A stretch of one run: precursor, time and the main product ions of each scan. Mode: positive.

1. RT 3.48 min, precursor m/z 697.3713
|Mass|RA|
|:-:|:-:|
|697.3635|100|
|474.6875|6|
|146.0566|5|
|602.0189|5|
|143.1186|5|
|371.1589|5|
|395.1226|5|
|684.2721|5|
|429.0908|5|

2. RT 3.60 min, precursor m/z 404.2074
|Mass|RA|
|:-:|:-:|
|404.2027|100|
|385.0618|11|
|401.6972|10|
|360.2027|7|
|251.0769|7|
|147.0474|6|
|402.2283|6|
|230.0881|6|
|180.1031|6|
|362.2760|5|

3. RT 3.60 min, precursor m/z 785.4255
|Mass|RA|
|:-:|:-:|
|785.4152|100|
|608.1399|5|
|622.0205|5|
|674.0750|5|
|278.0772|5|
|374.0814|4|
|395.0457|4|

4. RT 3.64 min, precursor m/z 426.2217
|Mass|RA|
|:-:|:-:|
|424.1703|100|
|261.1286|75|
|423.7098|74|
|402.1962|69|
|399.1427|62|
|176.0714|61|
|423.2044|60|
|208.0979|54|
|343.1263|54|
|411.1548|54|
|188.0768|51|

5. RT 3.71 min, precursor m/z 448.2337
|Mass|RA|
|:-:|:-:|
|448.2279|100|
|445.2203|14|
|322.1755|9|
|446.2243|9|
|370.1618|8|
|356.9858|8|
|445.7188|7|
|362.1443|6|
|166.0974|6|
|213.0109|6|
|282.1214|6|
|356.1207|6|
|405.1928|6|
|369.0669|6|
|430.2408|5|

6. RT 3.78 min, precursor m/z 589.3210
|Mass|RA|
|:-:|:-:|
|586.3019|100|
|586.7954|96|
|180.1030|72|
|89.0578|47|
|177.1133|44|
|133.0847|43|
|194.1207|42|
|571.2518|38|
|527.9409|34|
|587.3025|32|
|515.7309|31|

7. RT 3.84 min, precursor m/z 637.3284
|Mass|RA|
|:-:|:-:|
|344.1733|100|
|637.3223|43|
|343.1647|29|
|469.2589|20|
|345.1768|15|
|512.2397|12|
|513.2436|8|
|470.2630|8|
|346.1784|4|
|468.2520|3|

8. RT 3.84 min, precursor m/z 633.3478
|Mass|RA|
|:-:|:-:|
|469.2594|100|
|344.1721|72|
|633.3397|55|
|343.1611|19|
|512.2428|17|
|622.0341|14|
|630.3124|12|
|177.1119|12|
|468.2471|11|
|576.0905|11|
|630.8278|10|
|630.1973|9|
|539.7535|8|
|622.2031|8|
|631.2433|8|
|631.3236|8|
|420.7208|8|
|519.4786|7|
|631.1760|7|

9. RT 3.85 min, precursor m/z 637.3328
|Mass|RA|
|:-:|:-:|
|344.1734|100|
|343.1671|34|
|637.3234|29|
|345.1778|21|
|469.2579|16|
|512.2422|16|
|513.2393|6|
|470.2601|5|
|346.1816|4|
|633.8448|3|
|468.2478|2|
|634.3391|2|

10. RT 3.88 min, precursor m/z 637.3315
|Mass|RA|
|:-:|:-:|
|344.1736|100|
|343.1657|21|
|633.8445|16|
|512.2426|15|
|345.1764|14|
|469.2626|12|
|634.3387|11|
|470.2592|8|
|180.1051|7|
|513.2372|5|
|634.8420|3|
|511.2245|3|
|166.0859|3|
|330.1026|3|
|305.1485|3|
|477.1770|3|
|633.3383|3|
|168.0625|3|
|322.9907|3|
|126.0968|2|

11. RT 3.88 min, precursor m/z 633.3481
|Mass|RA|
|:-:|:-:|
|630.3195|100|
|631.3304|83|
|630.8224|78|
|344.1779|70|
|133.0862|69|
|321.1436|60|
|177.1141|59|
|630.2639|52|
|469.2548|50|
|595.1533|50|
|630.2102|44|
|303.1655|43|
|479.0254|43|
|631.2794|43|
|489.1405|42|
|587.1399|38|
|547.0916|36|

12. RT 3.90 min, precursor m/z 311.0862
|Mass|RA|
|:-:|:-:|
|156.0772|100|
|108.0450|74|
|92.0501|39|
|156.0114|24|
|154.0611|18|
|173.0591|12|
|141.0536|11|
|155.0699|6|
|157.0801|6|
|230.0804|6|
|127.0493|5|
|218.0234|5|
|65.0396|5|
|110.0607|5|
|245.1031|5|
|93.0541|4|
|109.0480|4|
|80.0496|4|
|157.0479|3|
|125.0581|3|
|311.0829|3|
|124.0519|3|
|126.0663|2|
|99.0562|2|
|82.0292|2|

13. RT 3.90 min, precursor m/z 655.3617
|Mass|RA|
|:-:|:-:|
|652.3425|100|
|652.8431|96|
|653.3364|60|
|653.2181|33|
|133.0852|28|
|393.2259|28|
|476.1671|23|
|636.2916|21|
|374.0866|21|
|312.0837|20|
|235.1346|19|
|560.0699|19|

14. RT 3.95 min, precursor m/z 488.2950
|Mass|RA|
|:-:|:-:|
|196.1083|100|
|178.0987|27|
|197.1121|12|
|474.3592|11|
|488.2913|10|
|184.1055|6|
|110.0702|5|
|179.0998|4|
|128.0654|4|
|137.0952|3|
|472.1745|3|
|140.1046|3|
|361.0307|2|
|470.2888|2|
|201.1203|2|
|446.2388|2|
|468.1026|2|
|138.0908|2|
|249.0917|2|

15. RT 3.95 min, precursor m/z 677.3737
|Mass|RA|
|:-:|:-:|
|674.3508|100|
|133.0872|36|
|674.8624|26|
|592.3232|22|

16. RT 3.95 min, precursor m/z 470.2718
|Mass|RA|
|:-:|:-:|
|345.1829|100|
|346.1847|26|
|344.1729|11|
|166.0861|10|
|156.0740|6|
|468.3032|5|
|180.1001|4|
|285.1616|4|
|179.0889|4|
|345.1408|3|
|271.1422|3|
|110.0722|3|
|365.1414|3|
|93.0707|2|
|168.0942|2|
|345.0975|2|
|353.0093|2|
|346.0421|2|
|273.1546|2|
|99.9877|2|
|58.0670|2|
|128.0719|2|
|255.0681|2|
|404.1808|2|

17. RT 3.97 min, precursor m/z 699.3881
|Mass|RA|
|:-:|:-:|
|699.3781|100|
|644.0171|20|
|696.3608|11|
|696.2761|9|
|696.8715|7|
|697.3724|7|
|622.0266|6|
|663.1135|6|
|462.1682|5|

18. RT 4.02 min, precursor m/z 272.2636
|Mass|RA|
|:-:|:-:|
|74.0974|100|
|97.0728|40|
|132.9280|38|
|112.9917|36|

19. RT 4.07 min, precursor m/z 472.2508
|Mass|RA|
|:-:|:-:|
|180.1023|100|
|168.1011|24|
|168.0682|15|
|181.1047|14|
|347.1609|14|
|108.0811|10|
|124.0779|10|
|349.0505|7|
|310.1144|7|
|303.1664|7|
|169.0649|6|
|348.1745|6|
|272.1119|6|
|137.0570|6|
|344.9224|5|
|401.2037|5|

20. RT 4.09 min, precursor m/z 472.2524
|Mass|RA|
|:-:|:-:|
|180.1009|100|
|347.1613|19|
|303.1665|16|
|181.1071|16|
|166.0873|12|
|150.0599|7|
|182.1055|6|
|470.0762|6|
|168.1037|5|
|293.1863|5|
|469.2134|5|
|469.6736|5|

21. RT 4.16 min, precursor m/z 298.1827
|Mass|RA|
|:-:|:-:|
|83.0863|100|
|126.0923|88|
|166.0857|70|
|285.1589|67|
|178.0844|30|
|180.1007|27|
|148.0732|26|
|158.9300|25|
|127.0949|22|
|270.1359|21|
|124.0756|21|
|201.1662|19|
|286.1669|18|
|271.1506|18|
|152.0695|17|
|109.1053|16|
|272.1531|16|
|225.0466|16|
|160.0759|16|

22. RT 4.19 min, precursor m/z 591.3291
|Mass|RA|
|:-:|:-:|
|470.2649|100|
|345.1815|51|
|471.2690|11|
|344.1730|8|
|346.1819|4|
|343.1658|3|
|166.0868|3|
|180.1022|2|

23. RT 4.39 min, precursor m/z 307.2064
|Mass|RA|
|:-:|:-:|
|122.0970|100|
|182.1170|40|
|164.1081|16|
|123.0999|11|
|247.1801|9|
|83.0876|8|
|136.1122|8|
|108.0819|8|
|109.0878|7|
|126.0926|7|
|121.0899|6|
|180.1044|6|
|105.0709|6|
|183.1203|6|
|119.0862|4|
|271.9270|4|
|165.1148|3|
|120.0798|3|
|110.0972|3|
|131.0740|2|

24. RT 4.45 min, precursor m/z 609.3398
|Mass|RA|
|:-:|:-:|
|180.1016|100|
|303.1725|47|
|304.1749|23|
|181.1023|13|
|482.2257|7|
|168.1020|6|
|301.1512|6|
|182.0821|5|
|220.1160|5|
|222.0795|5|
|484.2469|5|
|305.1750|5|
|504.2079|5|
|358.1914|5|
|432.5293|5|
|470.2024|5|

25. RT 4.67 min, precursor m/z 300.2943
|Mass|RA|
|:-:|:-:|
|74.0970|100|
|186.9207|55|
|145.1015|36|
|72.0807|35|
|128.9967|34|
|288.0975|32|
|175.0072|31|

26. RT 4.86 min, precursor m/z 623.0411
|Mass|RA|
|:-:|:-:|
|623.0322|100|
|540.0052|91|
|477.9900|33|
|558.0211|26|
|455.9864|22|
|393.9713|16|
|475.9922|15|
|415.9700|9|
|331.9547|8|
|289.9440|8|
|413.9761|8|
|541.0118|8|
|351.9606|5|
|457.9873|5|
|416.9636|5|
|353.9585|5|
|290.9328|4|
|602.0214|4|
|478.9833|4|

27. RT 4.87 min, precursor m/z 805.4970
|Mass|RA|
|:-:|:-:|
|513.3077|100|
|305.1852|61|
|180.1016|48|
|514.3096|32|
|209.1285|28|
|501.3049|19|
|148.1136|16|
|388.2298|7|
|502.3135|4|
|515.3100|4|
|181.1034|4|
|307.1944|4|
|389.2238|4|
|306.1883|4|
|618.9738|3|
|293.1889|3|
|294.1878|3|
|406.2683|3|
|431.2415|3|
|622.0178|3|
|687.3497|3|

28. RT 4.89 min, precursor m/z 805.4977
|Mass|RA|
|:-:|:-:|
|513.3077|100|
|180.1025|40|
|501.3085|27|
|305.1862|27|
|514.3127|20|
|209.1302|14|
|306.1894|12|
|293.1872|8|
|502.3141|7|
|388.2235|6|
|181.1109|5|
|389.2261|4|
|165.1410|4|
|644.0011|4|
|148.1117|4|
|438.9745|4|
|515.2962|3|
|192.1046|3|
|335.6581|3|

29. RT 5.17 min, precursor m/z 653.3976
|Mass|RA|
|:-:|:-:|
|236.1296|100|
|361.2119|32|
|237.1308|12|
|126.0923|8|
|362.2127|7|
|293.1886|6|
|168.0989|4|
|445.2884|4|
|532.2291|4|
|322.0807|4|
|596.3671|3|
|194.1163|3|
|238.1367|3|
|134.0939|3|
|638.3531|3|

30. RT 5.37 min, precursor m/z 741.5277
|Mass|RA|
|:-:|:-:|
|283.1407|100|
|741.5198|24|
|301.1548|17|
|284.1409|13|
|168.0805|12|
|180.1028|7|
|220.1091|7|
|90.9767|6|
|80.9475|6|
|622.0487|5|
|99.9864|4|
|644.0140|4|
|646.7501|4|
|195.0052|3|
|338.9563|3|
|126.0566|3|
|64.9778|3|
|109.0272|3|
|262.9319|3|
|431.1831|3|
|181.0499|3|
|397.1285|3|
|266.1187|3|
|209.0763|3|
|230.9081|3|
|697.0157|3|
|366.8933|3|
|384.8199|3|

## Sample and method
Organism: Homo sapiens
MS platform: maXis
Preparation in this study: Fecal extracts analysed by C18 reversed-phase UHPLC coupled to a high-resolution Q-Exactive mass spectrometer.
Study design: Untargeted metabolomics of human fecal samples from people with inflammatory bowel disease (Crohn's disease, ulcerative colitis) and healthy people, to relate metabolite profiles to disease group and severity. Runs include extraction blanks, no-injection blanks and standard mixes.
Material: feces
Clinical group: healthy
Data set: IBD Severity Part 2 Human Samples
Repository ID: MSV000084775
